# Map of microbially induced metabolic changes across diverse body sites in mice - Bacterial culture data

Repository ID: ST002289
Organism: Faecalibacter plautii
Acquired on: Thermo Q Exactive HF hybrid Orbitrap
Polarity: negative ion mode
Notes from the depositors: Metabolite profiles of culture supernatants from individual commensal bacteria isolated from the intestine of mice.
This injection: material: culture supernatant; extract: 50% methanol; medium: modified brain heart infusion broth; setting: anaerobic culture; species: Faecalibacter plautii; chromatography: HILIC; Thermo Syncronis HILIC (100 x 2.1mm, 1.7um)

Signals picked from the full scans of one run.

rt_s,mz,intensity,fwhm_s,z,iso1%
401,240.792,2.5e4,6,-,-
401,220.797,2.4e4,5,-,-
401,336.713,2.2e4,4,-,-
401,182.834,2.1e4,6,-,-
401,513.649,1.8e4,4,-,-
401,511.920,1.6e4,5,-,-
401,199.857,1.4e4,6,-,-
401,170.855,1.4e4,5,-,-
401,368.734,1.4e4,4,-,-
401,334.716,1.4e4,4,-,-
401,379.036,1.3e4,5,-,-
401,437.719,1.1e4,3,-,-
401,654.489,1.1e4,7,-,-
401,620.544,1.1e4,9,-,-
401,167.833,1.1e4,5,-,-
401,153.868,1.1e4,5,-,-
401,518.604,8.6e4,9,-,-
401,298.750,8.4e4,7,-,-
401,442.675,8.1e4,10,-,-
401,346.726,7.7e4,9,-,-
401,214.835,7.4e4,10,-,-
401,358.706,6.7e4,7,-,-
401,462.643,6.6e4,9,-,-
401,360.703,6.5e4,8,-,-
401,576.563,6.5e4,9,-,-
401,382.719,6.4e4,10,-,-
401,446.669,5.8e4,10,-,-
401,516.607,5.7e4,10,-,-
401,476.620,5.6e4,8,-,-
401,418.661,5.2e4,8,-,-
401,416.664,5.2e4,7,-,-
401,500.633,5.1e4,10,-,-
401,474.622,5.0e4,8,-,-
401,156.877,4.6e4,10,-,-
401,82.972,4.6e4,11,-,-
401,534.578,4.5e4,6,-,-
401,574.565,4.4e4,7,-,-
401,420.658,3.5e4,6,-,-
401,456.652,3.5e4,9,-,-
401,592.537,3.5e4,10,-,-
401,536.575,3.4e4,9,-,-
401,362.700,3.3e4,7,-,-
401,594.534,3.2e4,7,-,-
401,355.161,2.9e4,5,-,-
401,464.640,2.9e4,10,-,-
401,495.947,2.8e4,11,-,-
401,390.708,2.8e4,10,-,-
401,414.667,2.8e4,8,-,-
401,472.625,2.7e4,4,-,-
401,590.539,2.5e4,9,-,-
401,514.610,2.5e4,9,-,-
401,434.635,2.0e4,5,-,-
401,205.886,1.9e4,5,-,-
401,490.596,1.8e4,4,-,-
401,164.796,1.8e4,6,-,-
401,178.858,1.7e4,6,-,-
401,439.716,1.7e4,4,-,-
401,610.507,1.6e4,5,-,-
401,497.675,1.5e4,4,-,-
401,480.614,1.5e4,7,-,-
401,497.944,1.5e4,6,-,-
401,223.899,1.4e4,10,-,-
401,432.638,1.4e4,7,-,-
401,263.844,1.3e4,3,-,-
401,222.794,1.1e4,4,-,-
401,114.894,1.1e4,4,-,-
402,460.646,1.1e5,8,-,-
402,228.812,9.6e4,9,-,-
402,444.672,8.7e4,10,-,-
402,170.854,8.0e4,7,-,-
402,302.744,7.8e4,8,-,-
402,120.927,7.6e4,15,-,-
402,388.711,7.4e4,10,-,-
402,404.684,7.2e4,9,-,-
402,578.560,6.1e4,9,-,-
402,203.798,4.5e4,6,-,-
402,437.988,4.4e4,12,-,-
402,274.791,3.9e4,10,-,-
402,184.831,3.1e4,6,-,-
402,448.666,3.0e4,9,-,-
402,532.581,2.9e4,9,-,-
402,406.681,2.8e4,7,-,-
402,558.592,2.5e4,10,-,-
402,348.723,2.5e4,6,-,-
402,634.521,2.1e4,7,-,-
402,596.531,2.0e4,6,-,-
402,230.809,1.9e4,8,-,-
402,478.148,1.9e4,3,-,-
402,492.594,1.8e4,5,-,-
402,216.035,1.7e4,13,-,-
402,538.572,1.6e4,6,-,-
402,174.860,1.6e4,7,-,-
402,582.554,1.6e4,8,-,-
402,572.568,1.6e4,8,-,-
402,211.873,1.5e4,8,-,-
402,499.672,1.5e4,3,-,-
402,632.524,1.4e4,7,-,-
402,694.476,1.4e4,7,-,-
402,550.552,1.3e4,5,-,-
402,203.889,1.3e4,4,-,-
402,524.595,1.2e4,9,-,-
403,136.861,3.7e4,9,-,-
403,180.859,2.8e4,5,-,-
403,304.741,2.4e4,8,-,-
403,164.875,2.2e4,10,-,-
403,652.492,1.4e4,9,-,-
403,177.912,1.2e4,10,-,-
403,548.555,1.2e4,7,-,-
403,80.975,1.1e5,8,-,-
403,217.029,6.4e4,14,-,-
403,112.897,4.5e4,10,-,-
403,242.789,3.5e4,7,-,-
403,290.765,2.0e4,8,-,-
403,650.495,1.9e4,7,-,-
403,608.510,1.7e4,10,-,-
403,530.584,1.5e4,4,-,-
403,138.859,1.4e4,8,-,-
403,451.965,1.3e4,7,-,-
403,275.087,1.1e4,3,-,-
403,509.923,1.1e4,7,-,-
404,92.911,9.7e4,4,-,-
404,378.033,8.2e4,13,-,-
404,502.630,7.4e4,10,-,-
404,94.908,6.5e4,7,-,-
404,380.030,6.1e4,14,-,-
404,352.761,5.1e4,12,-,-
404,504.627,4.5e4,11,-,-
404,429.197,3.4e4,4,-,-
404,215.867,3.3e4,9,-,-
404,580.557,3.2e4,10,-,-
404,522.598,2.9e4,10,-,-
404,326.909,2.4e4,4,-,-
404,636.518,2.4e4,8,-,-
404,102.937,2.3e4,19,-,-
404,493.950,2.1e4,11,-,-
404,468.677,2.1e4,10,-,-
404,290.016,2.0e4,6,-,-
404,439.985,2.0e4,7,-,-
404,564.583,1.9e4,9,-,-
404,408.722,1.8e4,9,-,-
404,92.933,1.8e4,12,-,-
404,218.800,1.8e4,5,-,-
404,328.113,1.7e4,3,-,-
404,164.796,1.6e4,8,-,-
404,310.001,1.6e4,6,-,-
404,241.118,1.6e4,12,-,-
404,638.515,1.6e4,8,-,-
404,92.922,1.5e4,7,-,-
404,159.844,1.5e4,6,-,-
404,374.680,1.4e4,5,-,-
404,135.970,1.2e4,5,-,-
404,94.918,1.2e4,9,-,-
404,606.513,1.2e4,7,-,-
404,222.029,8.7e4,5,1,12
404,94.942,6.9e4,8,-,-
404,289.943,5.1e4,7,-,-
404,300.045,4.3e4,6,-,-
404,291.940,3.8e4,6,-,-
404,560.589,3.8e4,10,-,-
404,299.972,2.9e4,5,-,-
404,204.042,2.4e4,6,-,-
404,324.912,2.3e4,4,-,-
404,521.184,2.3e4,4,-,-
404,200.047,2.2e4,4,-,-
404,310.776,2.0e4,14,-,-
404,279.988,1.5e4,4,-,-
404,92.935,1.5e4,6,-,-
404,203.843,1.1e4,8,-,-
405,248.032,2.0e4,5,-,-
406,94.908,4.9e4,5,-,-
406,147.045,2.0e4,6,-,-
406,57.975,6.0e4,5,-,-
406,183.847,4.1e4,5,-,-
406,185.844,3.0e4,6,-,-
406,470.674,2.1e4,9,-,-
406,217.864,1.7e4,7,-,-
406,302.149,1.6e4,6,-,-
406,453.962,1.4e4,12,-,-
407,294.802,9.2e4,14,-,-
407,279.108,8.6e4,6,1,15
407,292.805,7.2e4,15,-,-
407,300.119,7.0e4,4,1,12
407,338.784,6.2e4,10,-,-
407,236.844,5.7e4,14,-,-
407,334.790,5.1e4,14,-,-
407,234.847,5.0e4,15,-,-
407,296.064,3.1e4,6,-,-
407,410.719,3.0e4,13,-,-
407,286.139,2.4e4,6,-,-
407,472.671,1.6e4,9,-,-
407,553.905,1.6e4,10,-,-
407,377.121,1.6e4,3,-,-
407,326.207,1.3e4,8,-,-
407,464.729,1.3e4,7,-,-
407,356.755,1.3e4,11,-,-
407,450.707,1.2e4,7,-,-
407,298.061,1.2e4,3,-,-
407,618.547,1.1e4,4,-,-
407,586.591,1.1e4,4,-,-
408,336.787,8.2e4,14,-,-
